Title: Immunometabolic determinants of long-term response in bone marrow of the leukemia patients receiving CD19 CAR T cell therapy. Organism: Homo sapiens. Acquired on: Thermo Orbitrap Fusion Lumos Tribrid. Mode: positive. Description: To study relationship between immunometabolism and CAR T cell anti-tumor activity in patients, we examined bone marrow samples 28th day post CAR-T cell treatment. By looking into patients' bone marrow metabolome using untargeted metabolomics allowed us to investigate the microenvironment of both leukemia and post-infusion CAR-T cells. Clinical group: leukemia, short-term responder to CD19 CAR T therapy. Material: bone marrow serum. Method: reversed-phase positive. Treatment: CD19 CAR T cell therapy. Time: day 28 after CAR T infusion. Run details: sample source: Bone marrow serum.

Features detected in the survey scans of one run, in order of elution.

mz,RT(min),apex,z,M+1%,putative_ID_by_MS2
144.102,1.48,1.0e7,1,8,
169.036,1.49,3.4e8,1,6,
337.064,1.49,9.3e6,-,-,C10H9N8O6+
150.058,1.50,5.8e7,1,5,Methionine; C5H11NO2S [M+H]+
137.046,1.50,4.2e7,-,-,
288.189,1.50,3.3e7,1,12,
130.086,1.50,2.8e7,-,-,C6H12NO2+
270.179,1.50,2.7e7,1,12,
133.032,1.50,1.9e7,1,5,C5H9O2S+
229.155,1.50,8.0e6,-,-,C11H21N2O3+
315.019,1.51,2.2e7,1,13,
170.977,1.51,7.6e6,-,-,
202.180,1.56,1.3e7,1,10,4-Hydroxy-1-(2-hydroxyethyl)-2;2;6;6-tetramethylpiperidine; C11H23NO2 [M+H]+
219.041,1.61,1.9e7,-,-,
229.155,1.61,1.0e7,1,11,C11H21N2O3+
215.016,1.62,8.6e6,1,7,
182.081,1.67,2.0e8,1,10,Tyrosine; C9H11NO3 [M+H]+
136.076,1.67,5.6e7,1,10,C8H10NO+
165.055,1.67,5.4e7,1,10,C9H9O3+
130.050,1.67,2.5e7,1,7,
123.044,1.67,2.2e7,1,8,
147.044,1.67,1.3e7,1,9,C9H7O2+
119.049,1.67,1.2e7,1,8,C8H7O+
307.038,1.81,1.5e7,1,11,
132.102,1.88,5.9e7,1,0,
226.094,2.03,1.7e7,1,8,Acyclovir; C8H11N5O3 [M+H]+
152.057,2.03,1.2e7,1,5,C5H6N5O+
132.102,2.08,1.7e8,1,0,C6H14NO2+
133.105,2.08,1.1e7,1,2,
218.139,2.23,7.5e6,1,10,
153.066,2.50,2.6e7,1,7,C7H9N2O2+
655.198,3.67,8.8e6,1,31,C28H35N2O16+
152.071,3.68,1.0e8,1,9,
345.129,3.68,2.5e7,1,15,
328.103,3.68,2.2e7,1,15,Acetaminophen glucuronide; C14H17NO8 [M+H]+
350.085,3.68,1.6e7,1,16,
373.160,3.68,9.0e6,1,18,
120.081,4.04,9.4e6,-,-,
121.084,4.07,1.5e7,1,6,
121.084,4.09,4.7e7,-,-,
167.089,4.18,2.1e8,1,8,
166.086,4.18,1.8e8,-,-,
121.084,4.18,1.2e8,1,8,
120.081,4.18,1.0e8,1,2,
116.966,4.22,9.0e6,-,-,
116.966,4.44,9.0e6,-,-,
371.101,4.57,2.2e7,1,30,
116.966,4.57,8.9e6,-,-,
355.070,4.57,7.4e6,1,25,
116.966,4.62,9.2e6,-,-,
116.966,4.82,8.0e6,-,-,
271.075,4.95,1.3e7,1,12,
139.982,5.06,3.0e7,-,-,
142.086,5.36,1.3e7,1,8,C7H12NO2+
187.108,5.36,8.3e6,1,9,C8H15N2O3+
254.059,5.41,8.3e6,1,11,C10H12N3O3S+
232.155,5.45,9.9e6,1,12,C11H22NO4+
204.087,5.45,8.6e6,1,9,C8H14NO5+
152.071,5.49,2.7e8,1,8,
110.060,5.49,1.0e7,1,7,
232.028,5.51,6.1e7,1,8,Paracetamol sulfate; C8H9NO5S [M+H]+
182.081,5.56,1.7e7,1,9,
181.072,5.57,1.8e7,1,7,
453.162,5.64,1.2e7,1,21,C19H25N4O9+
188.071,5.77,3.5e8,1,12,
205.097,5.77,2.2e8,1,12,
146.060,5.77,2.6e7,1,10,
144.081,5.77,1.8e7,1,10,
118.065,5.77,1.5e7,1,9,C8H8N+
159.092,5.77,1.2e7,1,10,
132.081,5.77,8.1e6,1,11,C9H10N+
170.060,5.77,7.3e6,1,10,
185.129,5.81,9.0e6,1,9,C9H17N2O2+
181.072,5.86,1.1e8,1,8,
486.187,5.90,2.5e7,1,26,C24H28N3O8+
307.140,5.90,1.5e7,1,13,C14H19N4O4+
143.062,5.95,5.6e7,1,6,
126.092,5.98,6.3e8,1,8,
193.096,5.98,1.2e8,1,9,
171.114,5.98,1.1e8,1,9,Levetiracetam; C8H14N2O2 [M+H]+
154.087,5.98,1.1e8,1,9,C8H12NO2+
279.047,5.98,1.8e7,1,10,
275.141,5.98,1.4e7,2,24,
190.087,5.98,7.1e6,2,24,
483.174,5.99,7.2e6,1,22,
467.178,6.02,1.4e7,1,23,C20H27N4O9+
139.982,6.03,1.4e7,-,-,
453.246,6.05,3.1e7,2,48,
467.177,6.11,8.2e6,1,21,C20H27N4O9+
313.086,6.12,1.6e7,1,15,
114.091,6.12,1.0e7,1,4,
296.070,6.12,9.0e6,1,14,
130.159,6.14,7.9e6,1,8,
300.102,6.16,8.3e6,1,14,C12H18N3O4S+
291.145,6.22,5.3e8,1,15,
572.712,6.25,1.1e7,1,4,
572.912,6.25,9.0e6,-,-,
195.088,6.29,2.9e8,1,9,
338.150,6.29,3.5e7,1,18,Zolpidem carboxylic acid; C19H19N3O3 [M+H]+
603.791,6.32,6.1e7,2,64,
675.817,6.33,1.5e7,2,70,
632.302,6.33,7.6e6,2,59,
510.759,6.34,3.0e7,2,54,
372.186,6.35,1.5e7,1,15,
180.065,6.38,1.8e7,-,-,C9H10NO3+
105.033,6.38,7.2e6,-,-,
235.181,6.39,7.0e9,1,15,C14H23N2O+
257.162,6.39,1.6e7,1,20,C14H22N2NaO+
178.287,6.39,1.3e7,-,-,
940.697,6.39,9.4e6,-,-,
733.332,6.40,3.2e7,2,88,
491.336,6.40,1.3e7,1,31,C28H44N4NaO2+
940.727,6.40,1.1e7,-,-,
236.194,6.40,7.2e6,-,-,
265.118,6.43,1.5e7,1,15,Phenylacetylglutamine; C13H16N2O4 [M+H]+
172.097,6.45,3.7e7,1,9,Levetiracetam acid; C8H13NO3 [M+H]+
126.091,6.45,3.0e7,-,-,
416.213,6.50,1.6e7,1,17,
749.382,6.50,7.7e6,1,42,
808.832,6.50,1.7e7,2,84,
432.280,6.52,9.8e6,1,20,
430.091,6.55,1.1e8,1,19,
254.059,6.55,7.0e7,1,11,C10H12N3O3S+
452.073,6.55,2.3e7,1,18,
279.170,6.55,7.0e6,1,15,
447.118,6.55,6.9e6,1,21,
446.260,6.56,7.8e6,1,19,
702.511,6.58,1.2e7,-,-,
702.344,6.58,1.0e7,3,105,
702.845,6.58,7.0e6,-,-,
460.239,6.61,1.4e7,1,20,
476.306,6.62,9.8e6,1,24,
402.111,6.63,3.1e7,1,17,C16H18F2N3O7+
312.065,6.63,1.9e7,1,12,
542.149,6.65,8.5e6,1,27,
490.286,6.66,9.6e6,1,24,
313.155,6.67,5.2e7,1,19,C18H20N2O3 [M+H]+
1050.473,6.70,7.4e6,1,55,
504.265,6.71,8.8e6,1,22,
264.159,6.71,7.5e6,1,18,C15H22NO3+
520.333,6.71,7.1e6,1,25,undecaethylene glycol; C22H46O12 [M+NH4]+
352.166,6.74,7.3e6,1,25,H-phe-trp-oh; C20H21N3O3 [M+H]+
655.281,6.74,7.2e6,2,72,
864.409,6.74,6.9e6,1,42,
296.070,6.79,7.0e6,1,13,
294.160,6.86,2.9e7,1,18,ondansetron; C18H19N3O [M+H]+
248.165,6.90,2.6e7,1,16,Meperidine; C15H21NO2 [M+H]+
308.176,6.91,3.9e7,1,20,
328.112,6.94,2.9e7,1,17,C17H18N3O2S+
346.122,6.96,4.7e7,1,19,
198.058,6.96,1.6e7,1,10,
663.268,7.04,1.1e7,2,70,
698.786,7.10,3.9e7,2,75,
373.158,7.14,2.2e7,1,19,Desacetyldiltiazem; C20H24N2O3S [M+H]+
226.079,7.15,3.0e8,1,11,
286.201,7.16,1.0e7,1,14,C15H28NO4+
526.154,7.18,8.3e6,1,24,
619.752,7.22,2.8e7,2,70,
1238.495,7.22,2.5e7,1,67,
638.725,7.22,9.1e6,2,59,
254.060,7.24,2.3e9,1,10,C10H12N3O3S+
276.041,7.24,1.2e8,1,10,
186.222,7.24,4.3e7,1,11,Tributylamine; C12H27N [M+H]+
156.011,7.24,1.6e7,1,9,C6H6NO2S+
190.097,7.24,1.5e7,1,9,C10H12N3O+
160.087,7.24,1.3e7,1,12,
108.044,7.24,1.3e7,1,8,C6H6NO+
569.039,7.24,7.5e6,1,34,
529.093,7.25,1.9e7,1,23,C20H22N6NaO6S2+
399.559,7.25,1.6e7,2,34,
432.202,7.31,9.6e6,1,25,C23H30NO7+
202.217,7.33,1.0e7,1,14,
224.063,7.34,2.0e8,1,11,
514.154,7.37,9.9e6,1,24,
296.070,7.38,6.9e8,1,13,
318.052,7.38,2.6e7,1,11,
591.133,7.38,1.3e7,1,28,C12H13N3O4S [2M+H]+
613.114,7.38,7.1e6,1,32,C12H13N3O4S [2M+Na]+
415.169,7.49,1.4e7,1,21,Diltiazem; C22H26N2O4S [M+H]+
948.368,7.52,1.9e7,-,-,
947.795,7.52,1.1e7,1,38,
948.511,7.52,1.1e7,-,-,
664.060,7.52,1.1e7,-,-,
804.935,7.52,7.2e6,-,-,
805.060,7.52,6.9e6,-,-,
829.822,7.53,4.0e7,-,-,
829.697,7.53,3.9e7,-,-,
829.572,7.53,3.1e7,2,66,
737.732,7.53,3.0e7,-,-,
362.117,7.53,2.9e7,1,18,C17H20N3O4S+
948.081,7.53,2.5e7,-,-,
737.621,7.53,2.4e7,-,-,
948.224,7.53,2.3e7,-,-,
737.509,7.53,2.2e7,3,91,
829.447,7.53,2.0e7,2,148,
947.938,7.53,1.8e7,1,10,
737.955,7.53,1.6e7,-,-,
663.959,7.53,1.4e7,-,-,
737.398,7.53,1.2e7,-,-,
664.160,7.53,1.1e7,-,-,
663.859,7.53,1.1e7,-,-,
830.198,7.53,1.0e7,-,-,
948.653,7.53,9.7e6,-,-,
738.066,7.53,8.2e6,-,-,
974.812,7.54,1.3e7,-,-,
1096.286,7.54,1.2e7,2,74,
178.290,7.54,8.9e6,-,-,
382.112,7.54,8.1e6,-,-,
1096.913,7.54,7.0e6,-,-,
1178.565,7.55,1.3e8,1,3,
1178.440,7.55,1.2e8,1,11,
1178.315,7.55,9.3e7,2,115,
1047.615,7.55,8.0e7,1,5,
1178.941,7.55,7.8e7,-,-,
1047.503,7.55,7.4e7,3,116,
1047.948,7.55,7.3e7,-,-,
1178.190,7.55,5.4e7,2,219,
1179.066,7.55,5.3e7,-,-,
1346.787,7.55,4.3e7,1,8,
1346.930,7.55,3.8e7,-,-,
1047.392,7.55,3.3e7,3,264,
1346.644,7.55,3.2e7,1,16,
1347.073,7.55,2.5e7,-,-,
1346.500,7.55,2.3e7,1,32,
1347.216,7.55,2.2e7,-,-,
1178.065,7.55,2.2e7,-,-,
1048.282,7.55,1.9e7,-,-,
943.054,7.55,1.8e7,-,-,
1346.357,7.55,1.7e7,1,79,
1096.662,7.55,1.5e7,-,-,
1047.281,7.55,1.4e7,-,-,
1096.536,7.55,1.3e7,-,-,
1096.411,7.55,1.3e7,-,-,
942.954,7.55,1.2e7,-,-,
974.700,7.55,1.2e7,-,-,
943.154,7.55,1.1e7,-,-,
1253.185,7.55,9.2e6,-,-,
1253.041,7.55,9.0e6,-,-,
942.854,7.55,8.6e6,2,98,
975.034,7.55,7.7e6,-,-,
1079.735,7.56,1.1e7,3,227,
1214.951,7.57,7.3e7,-,-,
1215.076,7.57,7.0e7,-,-,
1214.826,7.57,6.1e7,2,76,
1214.701,7.57,4.0e7,2,143,
1215.452,7.57,3.2e7,-,-,
1214.576,7.57,2.6e7,1,82,
1079.958,7.57,2.1e7,-,-,
1080.292,7.57,1.9e7,-,-,
1079.847,7.57,1.7e7,3,128,
1388.515,7.57,1.6e7,-,-,
1388.371,7.57,1.6e7,-,-,
1388.658,7.57,1.5e7,-,-,
1388.229,7.57,1.4e7,-,-,
1388.802,7.57,1.2e7,-,-,
1388.085,7.57,1.1e7,1,51,
1214.450,7.57,9.6e6,-,-,
1080.627,7.57,8.8e6,-,-,
972.364,7.57,7.6e6,-,-,
1387.942,7.57,7.0e6,1,122,
366.117,7.67,1.3e7,1,20,
1274.493,7.77,8.3e7,1,5,
1274.636,7.77,7.6e7,1,4,
1274.350,7.77,7.5e7,1,11,
1274.779,7.77,5.8e7,-,-,
1115.308,7.77,5.7e7,-,-,
1115.182,7.77,5.5e7,1,6,
1274.207,7.77,5.4e7,1,28,
1115.057,7.77,4.4e7,2,98,
1274.922,7.77,4.3e7,-,-,
1274.064,7.77,3.2e7,1,84,
1115.683,7.77,3.2e7,-,-,
1114.932,7.77,2.8e7,2,182,
1115.809,7.77,1.5e7,-,-,
1273.921,7.77,1.4e7,-,-,
1114.807,7.77,9.8e6,-,-,
1104.314,7.83,1.5e7,-,-,
1104.190,7.83,1.5e7,-,-,
981.503,7.83,1.2e7,3,102,
1104.065,7.83,1.2e7,2,87,
981.613,7.83,1.1e7,-,-,
1103.938,7.83,1.0e7,2,173,
981.948,7.83,9.8e6,-,-,
1104.690,7.83,8.6e6,-,-,
1104.814,7.83,7.4e6,-,-,
585.271,7.85,2.4e7,-,-,
400.077,7.85,1.6e7,-,-,
1109.437,7.86,9.9e6,-,-,
1109.312,7.86,8.2e6,-,-,
869.040,7.86,7.8e6,-,-,
178.287,7.87,1.5e7,-,-,
980.390,7.88,1.9e7,-,-,
1258.924,7.88,1.5e7,-,-,
882.052,7.88,1.2e7,-,-,
1122.192,7.88,8.9e6,2,73,
1101.560,7.88,8.8e6,-,-,
1102.186,7.89,1.7e8,1,4,
1102.061,7.89,1.5e8,-,-,
1101.936,7.89,1.3e8,2,86,
1102.562,7.89,9.2e7,-,-,
979.722,7.89,8.1e7,-,-,
1101.811,7.89,7.3e7,2,189,
979.611,7.89,7.0e7,3,120,
980.056,7.89,6.5e7,-,-,
1259.497,7.89,6.5e7,1,5,
1259.641,7.89,6.2e7,-,-,
1102.687,7.89,6.0e7,-,-,
1259.355,7.89,5.7e7,1,12,
979.499,7.89,4.8e7,3,170,
1259.783,7.89,4.5e7,-,-,
1259.211,7.89,4.5e7,1,34,
1259.927,7.89,3.4e7,-,-,
965.494,7.89,3.1e7,-,-,
965.383,7.89,2.9e7,3,97,
1259.068,7.89,2.8e7,1,72,
1086.681,7.89,2.6e7,-,-,
1241.060,7.89,2.6e7,-,-,
1241.491,7.89,2.5e7,-,-,
1101.685,7.89,2.5e7,-,-,
965.828,7.89,2.2e7,-,-,
1240.917,7.89,2.2e7,1,26,
178.290,7.89,1.6e7,-,-,
1241.633,7.89,1.5e7,-,-,
979.388,7.89,1.5e7,-,-,
881.950,7.89,1.4e7,-,-,
1085.678,7.89,1.1e7,-,-,
881.851,7.89,1.1e7,2,77,
881.751,7.89,1.0e7,-,-,
1240.774,7.89,1.0e7,1,76,
1107.062,7.89,9.8e6,2,75,
984.280,7.89,9.6e6,-,-,
1469.748,7.89,9.2e6,-,-,
1107.312,7.89,9.2e6,-,-,
1122.567,7.89,9.0e6,-,-,
881.650,7.89,8.9e6,2,171,
1468.909,7.89,8.4e6,3,148,
1122.444,7.89,7.9e6,-,-,
1448.069,7.89,7.6e6,-,-,
869.143,7.89,7.5e6,-,-,
984.613,7.89,7.3e6,-,-,
979.278,7.89,7.2e6,-,-,
1447.736,7.89,7.1e6,-,-,
984.167,7.89,7.0e6,-,-,
1086.055,7.90,7.4e7,-,-,
1086.180,7.90,7.2e7,-,-,
1085.929,7.90,5.3e7,2,78,
1241.203,7.90,3.6e7,-,-,
1085.804,7.90,2.8e7,2,212,
1086.556,7.90,2.7e7,-,-,
1241.347,7.90,2.7e7,-,-,
965.271,7.90,2.0e7,3,188,
1073.298,7.90,8.9e6,-,-,
1122.316,7.90,8.3e6,-,-,
1447.903,7.90,6.8e6,-,-,
366.117,7.92,2.0e7,-,-,
1083.063,7.95,7.0e6,-,-,
1160.732,8.04,1.6e7,-,-,
1088.438,8.04,1.1e7,-,-,
1160.666,8.04,8.0e6,-,-,
1023.352,8.05,2.4e7,1,18,
1023.411,8.05,1.8e7,1,53,
966.331,8.05,1.0e7,3,143,
1242.066,8.05,8.3e6,2,211,
966.835,8.05,8.2e6,2,61,
1089.560,8.05,7.4e6,-,-,
1023.764,8.05,7.3e6,-,-,
1160.798,8.05,6.9e6,-,-,
1023.292,8.06,2.7e7,1,21,
1079.307,8.06,2.7e7,-,-,
1023.234,8.06,2.7e7,1,29,
1023.470,8.06,2.4e7,1,18,
1087.247,8.06,2.3e7,1,34,
1242.354,8.06,2.3e7,-,-,
1087.124,8.06,2.2e7,-,-,
1087.373,8.06,2.1e7,-,-,
966.443,8.06,2.0e7,1,23,
1087.311,8.06,2.0e7,1,53,
1233.206,8.06,2.0e7,-,-,
1015.879,8.06,1.9e7,-,-,
1242.282,8.06,1.9e7,-,-,
966.499,8.06,1.8e7,-,-,
1023.115,8.06,1.7e7,-,-,
1159.396,8.06,1.6e7,3,198,
1150.993,8.06,1.6e7,-,-,
1086.996,8.06,1.5e7,2,110,
1337.762,8.06,1.3e7,-,-,
1015.524,8.06,1.3e7,-,-,
1159.931,8.06,1.2e7,-,-,
1242.711,8.06,1.1e7,-,-,
1232.991,8.06,1.1e7,-,-,
1242.138,8.06,1.1e7,2,97,
1159.197,8.06,1.0e7,3,263,
1337.610,8.06,1.0e7,-,-,
1449.159,8.06,1.0e7,-,-,
1023.529,8.06,1.0e7,1,49,
959.440,8.06,1.0e7,-,-,
959.329,8.06,1.0e7,-,-,
1337.919,8.06,9.3e6,-,-,
1023.646,8.06,8.9e6,-,-,
1151.529,8.06,8.6e6,-,-,
